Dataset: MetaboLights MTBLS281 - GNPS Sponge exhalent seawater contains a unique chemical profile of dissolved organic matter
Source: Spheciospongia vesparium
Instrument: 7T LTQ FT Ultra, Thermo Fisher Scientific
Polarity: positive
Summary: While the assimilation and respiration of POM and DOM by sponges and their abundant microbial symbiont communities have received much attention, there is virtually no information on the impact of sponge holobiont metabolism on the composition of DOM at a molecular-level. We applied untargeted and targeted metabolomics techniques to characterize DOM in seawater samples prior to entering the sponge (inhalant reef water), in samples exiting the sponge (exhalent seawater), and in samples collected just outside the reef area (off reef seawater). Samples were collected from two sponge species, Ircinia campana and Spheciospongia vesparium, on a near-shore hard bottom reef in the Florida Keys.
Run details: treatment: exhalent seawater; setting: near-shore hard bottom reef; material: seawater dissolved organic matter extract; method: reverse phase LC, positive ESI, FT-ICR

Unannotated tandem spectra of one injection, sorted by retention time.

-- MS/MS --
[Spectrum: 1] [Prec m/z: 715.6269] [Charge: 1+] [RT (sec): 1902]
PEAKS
peak 359.1736 I=25
peak 385.2428 I=99
peak 417.3992 I=28
peak 419.7989 I=35
peak 457.3804 I=28
peak 483.2829 I=49
peak 517.3377 I=24
peak 542.4785 I=27
peak 546.0087 I=26
peak 547.2331 I=24
peak 568.2492 I=42
peak 568.9611 I=37
peak 580.9047 I=30
peak 621.1524 I=29
peak 646.7809 I=30
peak 654.0990 I=31
peak 671.3033 I=100
peak 697.2182 I=38

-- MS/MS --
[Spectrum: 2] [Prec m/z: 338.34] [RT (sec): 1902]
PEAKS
peak 123.1198 I=5
peak 135.0187 I=5
peak 190.9858 I=7
peak 226.2629 I=7
peak 254.3120 I=7
peak 256.2850 I=11
peak 268.3381 I=7
peak 278.1225 I=7
peak 279.0889 I=7
peak 280.0816 I=11
peak 282.0384 I=6
peak 292.2562 I=6
peak 294.2563 I=11
peak 296.1794 I=9
peak 303.3573 I=61
peak 310.1803 I=12
peak 320.1142 I=26
peak 321.2091 I=100

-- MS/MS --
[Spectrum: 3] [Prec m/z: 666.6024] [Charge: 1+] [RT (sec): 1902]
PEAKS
peak 211.2699 I=34
peak 422.5120 I=30
peak 440.3129 I=40
peak 481.2188 I=35
peak 488.0766 I=30
peak 521.4447 I=48
peak 530.3240 I=38
peak 598.0143 I=82
peak 602.3079 I=32
peak 606.4864 I=36
peak 607.2927 I=52
peak 608.2240 I=39
peak 621.0642 I=33
peak 621.7111 I=60
peak 623.6249 I=74
peak 630.3770 I=81
peak 648.3467 I=100
peak 649.1000 I=44

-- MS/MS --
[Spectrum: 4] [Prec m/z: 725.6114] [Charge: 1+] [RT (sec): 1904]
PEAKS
peak 354.1468 I=22
peak 431.1099 I=59
peak 431.9309 I=100
peak 473.4586 I=59
peak 489.5302 I=23
peak 504.2814 I=31
peak 569.0296 I=29
peak 590.4087 I=21
peak 598.3294 I=23
peak 606.4033 I=39
peak 632.6143 I=21
peak 641.5878 I=25
peak 662.1115 I=19
peak 668.9382 I=31
peak 679.8931 I=29
peak 690.4845 I=73
peak 708.1383 I=30
peak 709.4021 I=50

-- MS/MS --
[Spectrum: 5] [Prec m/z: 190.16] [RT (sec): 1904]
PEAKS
peak 107.9310 I=20
peak 120.0195 I=34
peak 121.0281 I=32
peak 123.1196 I=8
peak 131.9801 I=7
peak 134.1217 I=35
peak 146.0407 I=16
peak 147.0470 I=27
peak 147.9991 I=68
peak 149.0382 I=100
peak 160.8196 I=14
peak 162.0742 I=55
peak 162.9684 I=39
peak 169.1560 I=9
peak 172.0470 I=57
peak 172.9661 I=88
peak 175.0314 I=34
peak 175.9691 I=15

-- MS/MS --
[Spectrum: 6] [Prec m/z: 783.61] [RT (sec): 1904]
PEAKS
peak 305.0745 I=9
peak 331.2459 I=16
peak 389.2792 I=9
peak 433.4030 I=12
peak 503.4975 I=12
peak 590.2338 I=10
peak 623.6608 I=22
peak 655.5626 I=19
peak 666.3431 I=28
peak 688.1390 I=12
peak 697.6218 I=21
peak 714.9670 I=18
peak 715.9587 I=10
peak 734.9304 I=11
peak 737.1045 I=11
peak 755.4117 I=21
peak 765.5446 I=100
peak 783.6129 I=48

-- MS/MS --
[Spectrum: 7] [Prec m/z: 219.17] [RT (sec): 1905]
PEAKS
peak 82.8945 I=4
peak 149.0495 I=4
peak 151.0837 I=2
peak 160.0369 I=3
peak 162.0591 I=3
peak 173.9957 I=3
peak 174.9918 I=11
peak 176.1261 I=7
peak 176.9572 I=9
peak 178.0829 I=7
peak 188.1718 I=4
peak 189.0674 I=11
peak 190.1469 I=2
peak 191.0517 I=9
peak 201.0830 I=18
peak 201.9799 I=10
peak 203.1097 I=100
peak 204.1582 I=3

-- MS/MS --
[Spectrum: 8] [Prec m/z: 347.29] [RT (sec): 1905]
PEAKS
peak 156.0837 I=12
peak 174.1109 I=90
peak 214.1102 I=82
peak 260.9894 I=13
peak 270.1031 I=12
peak 287.2541 I=9
peak 288.2876 I=11
peak 289.1609 I=14
peak 301.0224 I=12
peak 302.1139 I=13
peak 303.1727 I=33
peak 304.1398 I=19
peak 306.2361 I=13
peak 315.2347 I=12
peak 318.2905 I=10
peak 320.2315 I=17
peak 329.1829 I=100
peak 330.0073 I=57

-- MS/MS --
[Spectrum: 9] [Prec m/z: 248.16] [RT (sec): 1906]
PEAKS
peak 162.1640 I=12
peak 164.0146 I=19
peak 177.9370 I=8
peak 188.1031 I=10
peak 189.1008 I=19
peak 190.1007 I=35
peak 191.9044 I=10
peak 202.1514 I=14
peak 203.1500 I=8
peak 204.1299 I=27
peak 205.0174 I=25
peak 206.1007 I=16
peak 212.2190 I=9
peak 218.2366 I=9
peak 220.1148 I=28
peak 230.1305 I=100
peak 231.0053 I=35
peak 233.0049 I=15

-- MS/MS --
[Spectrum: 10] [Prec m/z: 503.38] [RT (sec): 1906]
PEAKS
peak 193.0339 I=24
peak 206.9184 I=12
peak 281.1544 I=22
peak 331.2607 I=11
peak 337.1490 I=16
peak 409.9765 I=11
peak 424.0091 I=17
peak 429.5014 I=12
peak 435.0781 I=24
peak 443.2791 I=17
peak 444.2402 I=22
peak 445.0509 I=12
peak 457.2540 I=11
peak 459.2895 I=14
peak 470.9005 I=12
peak 485.1346 I=61
peak 486.1973 I=44
peak 487.2487 I=100

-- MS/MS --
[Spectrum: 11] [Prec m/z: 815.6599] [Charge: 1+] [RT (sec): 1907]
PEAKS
peak 289.2968 I=10
peak 304.0744 I=8
peak 330.9080 I=9
peak 423.1393 I=8
peak 503.0143 I=9
peak 555.4290 I=18
peak 669.2280 I=10
peak 683.0450 I=11
peak 687.4254 I=12
peak 725.5918 I=32
peak 743.5797 I=12
peak 747.3754 I=9
peak 747.9666 I=8
peak 757.4073 I=100
peak 771.4589 I=11
peak 773.2195 I=33
peak 799.5990 I=11
peak 801.2294 I=12

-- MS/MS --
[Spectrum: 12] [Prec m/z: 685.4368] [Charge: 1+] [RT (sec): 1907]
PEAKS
peak 321.0126 I=25
peak 382.9769 I=25
peak 408.9873 I=28
peak 429.0290 I=24
peak 453.8013 I=24
peak 466.0795 I=33
peak 516.3185 I=24
peak 549.1041 I=43
peak 567.3945 I=35
peak 605.3262 I=36
peak 616.5067 I=42
peak 617.0504 I=33
peak 622.4268 I=28
peak 638.3743 I=37
peak 639.2632 I=59
peak 641.3418 I=100
peak 667.1275 I=84
peak 668.1364 I=32

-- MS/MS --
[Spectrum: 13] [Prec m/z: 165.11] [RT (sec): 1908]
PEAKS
peak 58.0188 I=2
peak 58.9100 I=6
peak 107.9401 I=2
peak 109.1409 I=4
peak 122.0796 I=9
peak 123.1124 I=13
peak 123.9915 I=88
peak 124.9426 I=3
peak 135.0727 I=2
peak 137.0356 I=16
peak 138.1137 I=7
peak 146.9939 I=15
peak 147.9733 I=100

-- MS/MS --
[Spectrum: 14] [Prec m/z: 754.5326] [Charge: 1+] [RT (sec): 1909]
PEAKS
peak 300.8742 I=2
peak 358.0241 I=3
peak 364.3344 I=3
peak 413.7572 I=2
peak 431.3569 I=4
peak 536.1478 I=3
peak 538.3900 I=2
peak 571.3631 I=27
peak 666.9706 I=3
peak 674.8320 I=2
peak 685.7808 I=3
peak 694.5839 I=4
peak 695.3597 I=100
peak 708.1426 I=5
peak 710.3232 I=2
peak 736.3910 I=5

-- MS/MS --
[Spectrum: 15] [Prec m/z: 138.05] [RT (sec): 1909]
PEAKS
peak 55.9554 I=21
peak 93.9745 I=29
peak 95.9230 I=45
peak 109.1475 I=22
peak 109.9115 I=100
peak 111.0371 I=49
peak 112.1296 I=5
peak 120.0102 I=41
peak 120.9170 I=61
peak 122.9531 I=8
peak 128.8889 I=21

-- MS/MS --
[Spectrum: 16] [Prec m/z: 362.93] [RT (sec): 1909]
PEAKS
peak 156.0459 I=10
peak 226.8805 I=100
peak 230.0917 I=68
peak 289.1773 I=10
peak 300.2825 I=10
peak 302.2693 I=18
peak 303.2299 I=16
peak 304.1069 I=10
peak 305.2932 I=12
peak 316.1205 I=17
peak 317.1890 I=15
peak 318.1862 I=15
peak 319.2377 I=20
peak 320.0957 I=16
peak 321.3831 I=14
peak 344.1551 I=71
peak 345.0750 I=65
peak 346.2397 I=16

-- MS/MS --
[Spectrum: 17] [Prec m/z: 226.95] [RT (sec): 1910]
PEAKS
peak 90.8656 I=6
peak 124.0945 I=2
peak 158.8201 I=100
peak 166.1947 I=4
peak 167.1492 I=5
peak 180.2074 I=3
peak 182.0082 I=2
peak 184.0951 I=5
peak 185.2253 I=3
peak 198.1030 I=5
peak 199.1282 I=8
peak 208.1998 I=8
peak 209.1269 I=8
peak 210.0977 I=7
peak 212.0821 I=2
peak 217.8892 I=2

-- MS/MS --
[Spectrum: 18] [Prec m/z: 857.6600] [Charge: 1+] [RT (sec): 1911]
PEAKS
peak 345.6972 I=12
peak 393.0110 I=8
peak 451.4007 I=14
peak 453.0109 I=16
peak 483.2632 I=8
peak 497.7661 I=12
peak 646.4689 I=13
peak 676.5286 I=12
peak 697.3928 I=15
peak 720.8815 I=14
peak 725.4803 I=69
peak 757.6111 I=35
peak 795.1139 I=28
peak 799.4757 I=11
peak 812.8155 I=18
peak 815.3591 I=100
peak 829.2556 I=20
peak 839.4827 I=45

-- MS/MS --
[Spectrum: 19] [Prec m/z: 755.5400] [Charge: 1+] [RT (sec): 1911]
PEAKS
peak 385.3354 I=5
peak 486.1259 I=9
peak 493.4236 I=4
peak 503.0605 I=5
peak 549.4653 I=5
peak 572.1526 I=16
peak 572.7208 I=8
peak 601.3423 I=9
peak 605.6358 I=6
peak 609.3401 I=5
peak 627.4832 I=9
peak 667.3890 I=11
peak 687.4430 I=7
peak 694.3820 I=9
peak 695.2264 I=35
peak 696.4034 I=100
peak 709.0883 I=11
peak 737.2746 I=27

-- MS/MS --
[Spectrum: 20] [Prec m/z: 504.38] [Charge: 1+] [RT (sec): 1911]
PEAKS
peak 210.1234 I=10
peak 344.1688 I=16
peak 377.1033 I=15
peak 389.2533 I=18
peak 403.7540 I=10
peak 436.0715 I=27
peak 447.2395 I=18
peak 458.1155 I=22
peak 460.3628 I=19
peak 461.2427 I=19
peak 469.1222 I=12
peak 472.1645 I=10
peak 476.2498 I=24
peak 477.1951 I=17
peak 486.1689 I=100
peak 487.0403 I=69
peak 487.5444 I=19
peak 488.0631 I=42

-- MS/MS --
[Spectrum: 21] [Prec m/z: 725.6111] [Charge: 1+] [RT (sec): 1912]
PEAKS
peak 337.3184 I=10
peak 374.9470 I=7
peak 395.2898 I=12
peak 430.9822 I=100
peak 445.1635 I=13
peak 493.5016 I=8
peak 597.5215 I=8
peak 601.2996 I=8
peak 623.3478 I=8
peak 643.4078 I=12
peak 653.5262 I=8
peak 665.3390 I=10
peak 678.2481 I=10
peak 679.3380 I=9
peak 683.1711 I=7
peak 689.1749 I=14
peak 707.2816 I=19
peak 709.8337 I=7

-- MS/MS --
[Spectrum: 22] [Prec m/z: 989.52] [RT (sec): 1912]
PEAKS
peak 493.3238 I=82
peak 521.3581 I=36
peak 557.2900 I=30
peak 608.3099 I=45
peak 612.7234 I=49
peak 772.1610 I=76
peak 788.1556 I=43
peak 870.9481 I=55
peak 885.3497 I=79
peak 908.0282 I=37
peak 909.6741 I=29
peak 924.7917 I=26
peak 929.0570 I=55
peak 941.9638 I=25
peak 945.0478 I=31
peak 953.1970 I=29
peak 971.4432 I=25
peak 987.9973 I=100

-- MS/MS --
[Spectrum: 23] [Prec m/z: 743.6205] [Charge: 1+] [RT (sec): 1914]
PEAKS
peak 336.2515 I=26
peak 347.3381 I=15
peak 401.1224 I=16
peak 470.3834 I=18
peak 537.2063 I=17
peak 576.0588 I=18
peak 607.9406 I=26
peak 614.8957 I=16
peak 627.8997 I=16
peak 675.8832 I=28
peak 680.1420 I=18
peak 683.5286 I=25
peak 685.5887 I=23
peak 699.5216 I=34
peak 701.4565 I=17
peak 714.0995 I=22
peak 720.8188 I=22
peak 725.3807 I=100

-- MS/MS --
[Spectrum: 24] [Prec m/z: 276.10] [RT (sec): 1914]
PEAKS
peak 176.0588 I=8
peak 202.1570 I=14
peak 204.2335 I=11
peak 206.0681 I=8
peak 216.0520 I=18
peak 217.0841 I=19
peak 217.8381 I=8
peak 219.1207 I=8
peak 230.1064 I=17
peak 231.1077 I=10
peak 232.0608 I=17
peak 233.1703 I=10
peak 234.0865 I=8
peak 240.2608 I=12
peak 245.2904 I=9
peak 248.1306 I=24
peak 258.1528 I=100
peak 259.0930 I=27

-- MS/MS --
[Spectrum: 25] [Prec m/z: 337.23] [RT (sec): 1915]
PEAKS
peak 240.1487 I=12
peak 263.2523 I=9
peak 265.0666 I=10
peak 277.1039 I=18
peak 277.9858 I=11
peak 290.1754 I=8
peak 291.1174 I=37
peak 292.1076 I=19
peak 293.1625 I=21
peak 294.2753 I=17
peak 294.9631 I=32
peak 296.3423 I=13
peak 301.0507 I=16
peak 308.0112 I=10
peak 309.0283 I=21
peak 310.3017 I=11
peak 319.1719 I=100
peak 320.1310 I=47

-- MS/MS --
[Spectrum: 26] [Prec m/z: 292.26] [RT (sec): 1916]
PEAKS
peak 194.0376 I=2
peak 218.1584 I=3
peak 219.1245 I=100
peak 222.2428 I=2
peak 232.1300 I=3
peak 233.0756 I=5
peak 234.2550 I=4
peak 246.1410 I=5
peak 246.9749 I=5
peak 248.1851 I=7
peak 249.0943 I=4
peak 249.9850 I=3
peak 250.9309 I=3
peak 264.1273 I=8
peak 265.1438 I=4
peak 274.1132 I=25
peak 275.2324 I=11
peak 278.2084 I=3

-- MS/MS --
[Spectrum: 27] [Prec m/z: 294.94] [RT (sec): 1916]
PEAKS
peak 213.1042 I=9
peak 222.1736 I=9
peak 226.8943 I=100
peak 235.0245 I=22
peak 236.1690 I=21
peak 238.2954 I=12
peak 248.0192 I=20
peak 249.0542 I=19
peak 250.0550 I=16
peak 251.1700 I=15
peak 253.0983 I=18
peak 254.1743 I=16
peak 258.1652 I=9
peak 266.1703 I=24
peak 267.2146 I=11
peak 276.0738 I=45
peak 277.1249 I=65
peak 278.0472 I=22

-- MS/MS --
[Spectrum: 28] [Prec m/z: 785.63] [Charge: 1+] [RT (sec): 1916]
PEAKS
peak 271.3329 I=30
peak 366.9418 I=42
peak 388.1861 I=29
peak 425.2133 I=32
peak 463.1408 I=32
peak 489.3141 I=65
peak 533.2208 I=36
peak 548.6650 I=30
peak 625.0106 I=32
peak 657.2968 I=26
peak 668.5488 I=27
peak 686.4959 I=36
peak 697.2808 I=25
peak 717.6128 I=29
peak 727.5916 I=94
peak 741.5803 I=100
peak 743.5776 I=86
peak 767.2847 I=31

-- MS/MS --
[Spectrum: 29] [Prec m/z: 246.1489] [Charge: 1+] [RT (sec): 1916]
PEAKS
peak 161.0389 I=9
peak 163.0693 I=10
peak 175.9671 I=9
peak 186.0455 I=9
peak 186.9632 I=22
peak 188.1621 I=19
peak 189.9699 I=49
peak 200.1889 I=21
peak 202.2452 I=31
peak 202.9890 I=20
peak 204.2141 I=22
peak 205.1719 I=23
peak 215.0695 I=9
peak 217.0746 I=12
peak 218.1039 I=31
peak 228.1188 I=100
peak 229.1285 I=33
peak 231.0299 I=25

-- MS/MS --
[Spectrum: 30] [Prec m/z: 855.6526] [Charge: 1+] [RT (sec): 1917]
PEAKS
peak 419.3045 I=27
peak 428.9867 I=25
peak 460.4087 I=37
peak 492.2472 I=33
peak 512.0563 I=26
peak 570.1992 I=22
peak 582.7243 I=27
peak 688.2552 I=21
peak 718.4581 I=60
peak 719.5576 I=35
peak 727.7151 I=49
peak 728.2613 I=40
peak 729.3362 I=28
peak 787.5019 I=72
peak 803.0644 I=26
peak 808.9925 I=53
peak 819.2906 I=100
peak 837.5266 I=25

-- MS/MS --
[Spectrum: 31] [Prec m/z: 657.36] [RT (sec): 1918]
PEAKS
peak 369.1716 I=29
peak 380.3022 I=21
peak 481.2100 I=20
peak 529.5096 I=30
peak 531.7932 I=17
peak 573.2037 I=24
peak 575.5209 I=32
peak 585.5578 I=20
peak 588.9627 I=39
peak 589.4975 I=26
peak 595.4304 I=22
peak 611.0223 I=45
peak 614.4396 I=34
peak 620.6790 I=22
peak 638.7136 I=38
peak 639.5139 I=50
peak 640.1968 I=23
peak 657.3653 I=100

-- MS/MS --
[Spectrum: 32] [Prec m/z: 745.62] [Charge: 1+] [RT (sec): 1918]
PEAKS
peak 323.1542 I=29
peak 362.7426 I=28
peak 371.3335 I=28
peak 411.0663 I=74
peak 421.2678 I=27
peak 422.0046 I=40
peak 436.7321 I=44
peak 532.1064 I=40
peak 571.4108 I=27
peak 576.4019 I=84
peak 601.8470 I=31
peak 609.0376 I=36
peak 643.3412 I=37
peak 677.7252 I=59
peak 685.4501 I=69
peak 702.0000 I=100
peak 727.1047 I=39
peak 728.0421 I=31

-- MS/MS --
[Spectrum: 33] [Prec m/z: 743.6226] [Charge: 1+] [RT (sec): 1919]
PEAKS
peak 331.3708 I=37
peak 377.2819 I=27
peak 382.4706 I=20
peak 490.7512 I=32
peak 567.2836 I=20
peak 617.6009 I=22
peak 634.9890 I=20
peak 659.7089 I=29
peak 675.7569 I=43
peak 676.4929 I=45
peak 685.3964 I=19
peak 689.0315 I=34
peak 697.6800 I=24
peak 698.2516 I=53
peak 700.2822 I=22
peak 726.0327 I=57
peak 726.6796 I=100
peak 727.4068 I=44

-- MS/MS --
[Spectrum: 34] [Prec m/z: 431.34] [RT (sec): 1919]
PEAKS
peak 226.8841 I=9
peak 294.8295 I=9
peak 312.7770 I=7
peak 314.8727 I=12
peak 332.3939 I=8
peak 362.8163 I=72
peak 370.1303 I=7
peak 371.2440 I=9
peak 372.1874 I=9
peak 373.0916 I=10
peak 385.1368 I=14
peak 386.2074 I=9
peak 387.2043 I=11
peak 388.2343 I=13
peak 403.2783 I=11
peak 404.2831 I=13
peak 413.2285 I=100
peak 414.2600 I=22

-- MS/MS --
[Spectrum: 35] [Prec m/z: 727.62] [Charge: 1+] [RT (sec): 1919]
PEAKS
peak 258.8805 I=30
peak 402.2903 I=32
peak 409.2598 I=33
peak 418.0096 I=30
peak 432.2182 I=54
peak 433.2045 I=51
peak 474.1160 I=43
peak 481.3467 I=26
peak 483.3831 I=28
peak 544.2841 I=57
peak 546.0474 I=38
peak 655.2242 I=32
peak 657.4815 I=26
peak 667.1375 I=52
peak 669.6918 I=34
peak 692.3030 I=43
peak 709.4167 I=100
peak 710.2021 I=30

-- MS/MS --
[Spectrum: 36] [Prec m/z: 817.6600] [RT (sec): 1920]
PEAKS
peak 354.1781 I=15
peak 431.4512 I=18
peak 507.4081 I=15
peak 544.7280 I=16
peak 551.3292 I=16
peak 574.1793 I=16
peak 612.1915 I=24
peak 633.3472 I=28
peak 661.0327 I=15
peak 685.3433 I=22
peak 749.6386 I=43
peak 758.3453 I=32
peak 759.4758 I=100
peak 770.8310 I=23
peak 773.3321 I=22
peak 777.4852 I=25
peak 778.9808 I=36
peak 800.3022 I=16

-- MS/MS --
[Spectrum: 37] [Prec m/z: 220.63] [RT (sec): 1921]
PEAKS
peak 100.0000 I=4
peak 134.9732 I=9
peak 138.1312 I=16
peak 145.0528 I=10
peak 175.0833 I=4
peak 177.0301 I=100
peak 201.7864 I=14

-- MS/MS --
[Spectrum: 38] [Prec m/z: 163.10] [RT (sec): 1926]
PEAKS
peak 93.9234 I=35
peak 109.9471 I=41
peak 120.0833 I=3
peak 121.0452 I=31
peak 122.0094 I=100
peak 134.1405 I=8
peak 135.1162 I=12
peak 136.0412 I=51
peak 144.9258 I=9
peak 146.1824 I=17

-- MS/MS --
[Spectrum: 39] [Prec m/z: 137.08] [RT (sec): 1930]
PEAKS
peak 67.9290 I=3
peak 94.8959 I=100
peak 95.9099 I=3
peak 109.9632 I=12
peak 119.9013 I=15

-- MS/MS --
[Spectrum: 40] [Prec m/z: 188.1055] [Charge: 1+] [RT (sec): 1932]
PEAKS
peak 121.9414 I=6
peak 124.0368 I=3
peak 131.9003 I=3
peak 134.1500 I=4
peak 142.1343 I=4
peak 145.9957 I=20
peak 146.9596 I=100
peak 148.0525 I=11
peak 149.0441 I=2
peak 159.9305 I=16
peak 161.0938 I=18
peak 162.0885 I=4
peak 169.9613 I=11
peak 171.0361 I=4
peak 172.9600 I=10

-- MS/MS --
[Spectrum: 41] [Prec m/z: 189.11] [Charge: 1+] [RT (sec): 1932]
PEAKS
peak 90.8681 I=3
peak 104.9592 I=2
peak 107.8901 I=5
peak 109.1236 I=3
peak 116.9241 I=3
peak 132.9545 I=12
peak 134.9971 I=3
peak 142.9644 I=2
peak 144.9289 I=17
peak 145.8976 I=4
peak 147.1139 I=40
peak 148.0159 I=100
peak 149.0383 I=14
peak 161.0918 I=33
peak 162.1273 I=28
peak 171.1168 I=11
peak 172.0893 I=2
peak 174.1942 I=18

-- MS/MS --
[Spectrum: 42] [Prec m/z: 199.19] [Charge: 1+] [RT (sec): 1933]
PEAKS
peak 72.0071 I=34
peak 80.9795 I=33
peak 81.8933 I=56
peak 83.0268 I=36
peak 83.9200 I=44
peak 95.9463 I=34
peak 97.0570 I=61
peak 98.0608 I=69
peak 99.8934 I=34
peak 108.0505 I=28
peak 120.9741 I=28
peak 134.9299 I=31
peak 153.0832 I=53
peak 155.1786 I=26
peak 157.0706 I=82
peak 157.9477 I=28
peak 170.9347 I=100
peak 181.0979 I=77

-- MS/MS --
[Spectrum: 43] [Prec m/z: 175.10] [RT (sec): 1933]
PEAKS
peak 92.8727 I=5
peak 106.9882 I=10
peak 107.9148 I=2
peak 119.0884 I=13
peak 121.0926 I=3
peak 131.0363 I=2
peak 133.1237 I=20
peak 133.9789 I=100
peak 135.0730 I=24
peak 147.0493 I=17
peak 147.9691 I=42
peak 150.0865 I=2
peak 157.1059 I=12
peak 158.0132 I=14
peak 159.8681 I=9

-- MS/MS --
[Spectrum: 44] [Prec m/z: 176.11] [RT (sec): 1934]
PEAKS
peak 93.8852 I=9
peak 95.0104 I=8
peak 95.8700 I=6
peak 106.8841 I=3
peak 108.0065 I=5
peak 118.0371 I=6
peak 120.1417 I=3
peak 127.0969 I=3
peak 134.0482 I=41
peak 134.9451 I=100
peak 147.9468 I=26
peak 149.0211 I=30
peak 160.0021 I=5
peak 161.1122 I=39

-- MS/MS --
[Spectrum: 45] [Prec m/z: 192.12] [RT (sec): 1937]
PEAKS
peak 59.9873 I=13
peak 108.9920 I=6
peak 109.8909 I=100
peak 122.1217 I=8
peak 123.9026 I=6
peak 132.9709 I=7
peak 138.0672 I=6
peak 150.0152 I=29
peak 151.0840 I=34
peak 152.0418 I=19
peak 163.2001 I=11
peak 163.9931 I=20
peak 165.1511 I=20
peak 174.1552 I=5
peak 175.0700 I=20
peak 177.1663 I=5
peak 178.0606 I=5
peak 192.1237 I=52

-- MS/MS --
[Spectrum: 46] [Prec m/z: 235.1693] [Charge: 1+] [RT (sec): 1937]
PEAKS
peak 121.0266 I=5
peak 150.9984 I=8
peak 157.1116 I=3
peak 160.9439 I=2
peak 162.9824 I=4
peak 167.1073 I=4
peak 179.2269 I=100
peak 189.0895 I=9
peak 189.9712 I=6
peak 192.1017 I=8
peak 193.2344 I=11
peak 194.1145 I=3
peak 207.1366 I=9
peak 216.8473 I=9
peak 218.1013 I=13

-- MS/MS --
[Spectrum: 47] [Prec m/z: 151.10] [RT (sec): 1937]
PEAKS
peak 84.0234 I=4
peak 85.0472 I=3
peak 95.0590 I=7
peak 108.9470 I=25
peak 109.8920 I=100
peak 111.0301 I=64
peak 121.9069 I=3
peak 123.0722 I=19
peak 123.9225 I=30
peak 133.0177 I=11
peak 134.0256 I=38
peak 135.9854 I=4

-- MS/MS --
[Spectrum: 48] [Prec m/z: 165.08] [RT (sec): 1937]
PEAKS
peak 95.0169 I=8
peak 96.8699 I=3
peak 108.8873 I=10
peak 111.0248 I=3
peak 119.0911 I=3
peak 122.0309 I=5
peak 123.0434 I=9
peak 124.0289 I=18
peak 125.0771 I=2
peak 135.9357 I=4
peak 137.0172 I=100
peak 138.0895 I=8
peak 147.0556 I=9
peak 148.1089 I=9

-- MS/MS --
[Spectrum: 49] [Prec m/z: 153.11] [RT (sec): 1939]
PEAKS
peak 71.9587 I=7
peak 82.9810 I=4
peak 84.9351 I=6
peak 96.0162 I=4
peak 96.9552 I=10
peak 98.0896 I=7
peak 99.0122 I=9
peak 106.9928 I=8
peak 109.9240 I=39
peak 110.9911 I=70
peak 111.9699 I=100
peak 112.8494 I=3
peak 123.0074 I=3
peak 123.9733 I=20
peak 124.9654 I=19
peak 125.8989 I=32
peak 135.0401 I=35
peak 136.0213 I=50

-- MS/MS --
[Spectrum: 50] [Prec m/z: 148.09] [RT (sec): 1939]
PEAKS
peak 57.9969 I=4
peak 93.1109 I=3
peak 95.0049 I=4
peak 106.8987 I=100
peak 108.0721 I=3
peak 119.0578 I=4
peak 120.1185 I=16
peak 121.0125 I=45

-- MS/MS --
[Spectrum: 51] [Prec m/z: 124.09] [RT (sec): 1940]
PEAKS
peak 53.0490 I=7
peak 67.9971 I=3
peak 80.9487 I=3
peak 81.9805 I=14
peak 82.9403 I=31
peak 83.9611 I=7
peak 95.0565 I=2
peak 96.0283 I=31
peak 97.0435 I=100
peak 106.8982 I=20

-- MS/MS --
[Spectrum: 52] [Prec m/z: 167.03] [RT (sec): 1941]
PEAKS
peak 97.0113 I=9
peak 97.9768 I=4
peak 109.0301 I=5
peak 110.9317 I=14
peak 111.9848 I=5
peak 121.1128 I=13
peak 123.9472 I=14
peak 125.0357 I=8
peak 126.0647 I=4
peak 135.1665 I=2
peak 139.0793 I=6
peak 149.0415 I=100
peak 150.0826 I=35
peak 152.1351 I=6

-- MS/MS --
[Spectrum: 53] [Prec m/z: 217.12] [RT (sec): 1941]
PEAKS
peak 118.9999 I=10
peak 133.0646 I=14
peak 134.0642 I=10
peak 134.8831 I=7
peak 137.0189 I=8
peak 147.1599 I=9
peak 160.9637 I=24
peak 171.0861 I=25
peak 173.1411 I=12
peak 175.0120 I=100
peak 176.1175 I=24
peak 177.0284 I=18
peak 185.1757 I=7
peak 188.9775 I=31
peak 190.2355 I=17
peak 199.2214 I=32
peak 200.0705 I=19
peak 202.1964 I=19

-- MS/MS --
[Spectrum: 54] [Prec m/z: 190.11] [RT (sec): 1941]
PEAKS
peak 107.0443 I=5
peak 108.1050 I=10
peak 109.0972 I=6
peak 110.9396 I=18
peak 120.0806 I=7
peak 121.1189 I=5
peak 122.8768 I=21
peak 133.9823 I=16
peak 148.1144 I=28
peak 149.0157 I=100
peak 149.9473 I=30
peak 154.1587 I=6
peak 160.9985 I=5
peak 162.0400 I=41
peak 163.1716 I=67
peak 172.2003 I=25
peak 173.0660 I=59
peak 175.1914 I=43

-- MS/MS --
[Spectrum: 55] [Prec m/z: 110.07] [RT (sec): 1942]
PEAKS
peak 57.0375 I=12
peak 68.0592 I=40
peak 68.9299 I=100
peak 69.9661 I=7
peak 80.8695 I=4
peak 81.9901 I=63
peak 91.9490 I=5
peak 92.8727 I=32
peak 94.9307 I=27

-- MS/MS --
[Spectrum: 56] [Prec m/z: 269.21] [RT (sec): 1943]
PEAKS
peak 97.0133 I=20
peak 110.8914 I=28
peak 173.1427 I=11
peak 185.2264 I=10
peak 189.0013 I=8
peak 201.1829 I=13
peak 212.1197 I=41
peak 213.0376 I=100
peak 223.1914 I=15
peak 228.1867 I=40
peak 230.2059 I=16
peak 234.2364 I=15
peak 241.1340 I=36
peak 242.2389 I=34
peak 251.1325 I=54
peak 252.1562 I=10
peak 253.1998 I=26
peak 267.3094 I=8

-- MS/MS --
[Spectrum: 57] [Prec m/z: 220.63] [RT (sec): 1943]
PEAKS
peak 72.9090 I=20
peak 112.0584 I=18
peak 123.0649 I=17
peak 146.9679 I=15
peak 151.0457 I=23
peak 153.1094 I=24
peak 160.0665 I=22
peak 162.0749 I=19
peak 175.1406 I=27
peak 177.1527 I=17
peak 178.0091 I=100
peak 179.0996 I=42
peak 179.9966 I=17
peak 193.1433 I=54
peak 202.1793 I=29
peak 203.2604 I=72
peak 204.1990 I=37
peak 205.0992 I=24

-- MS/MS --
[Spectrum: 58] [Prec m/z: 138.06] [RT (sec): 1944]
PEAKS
peak 66.9044 I=4
peak 67.9134 I=5
peak 68.9438 I=7
peak 78.9744 I=4
peak 94.9267 I=63
peak 95.9192 I=100
peak 96.9796 I=35
peak 97.8915 I=3
peak 109.1483 I=5
peak 110.0114 I=40
peak 110.9378 I=23
peak 120.0732 I=4
peak 120.9084 I=16
peak 122.9956 I=9

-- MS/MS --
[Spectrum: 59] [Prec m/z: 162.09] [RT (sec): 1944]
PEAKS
peak 68.0577 I=7
peak 93.0384 I=4
peak 94.1039 I=10
peak 95.0783 I=9
peak 95.9662 I=10
peak 103.9593 I=8
peak 106.9273 I=11
peak 110.0884 I=13
peak 117.0665 I=6
peak 120.0981 I=24
peak 121.0726 I=100
peak 122.0480 I=27
peak 133.0444 I=28
peak 134.0032 I=24
peak 135.0931 I=100
peak 144.0544 I=10
peak 144.8647 I=24
peak 146.9639 I=25

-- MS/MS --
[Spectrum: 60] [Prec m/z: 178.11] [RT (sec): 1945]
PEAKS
peak 95.0460 I=9
peak 96.0475 I=9
peak 110.0570 I=12
peak 111.1350 I=4
peak 122.1470 I=4
peak 133.1784 I=8
peak 134.8631 I=3
peak 136.0928 I=65
peak 136.9668 I=100
peak 138.1624 I=4
peak 143.1400 I=6
peak 147.8817 I=2
peak 149.8679 I=27
peak 151.1536 I=21
peak 160.1688 I=5
peak 160.9304 I=29
peak 163.0778 I=5
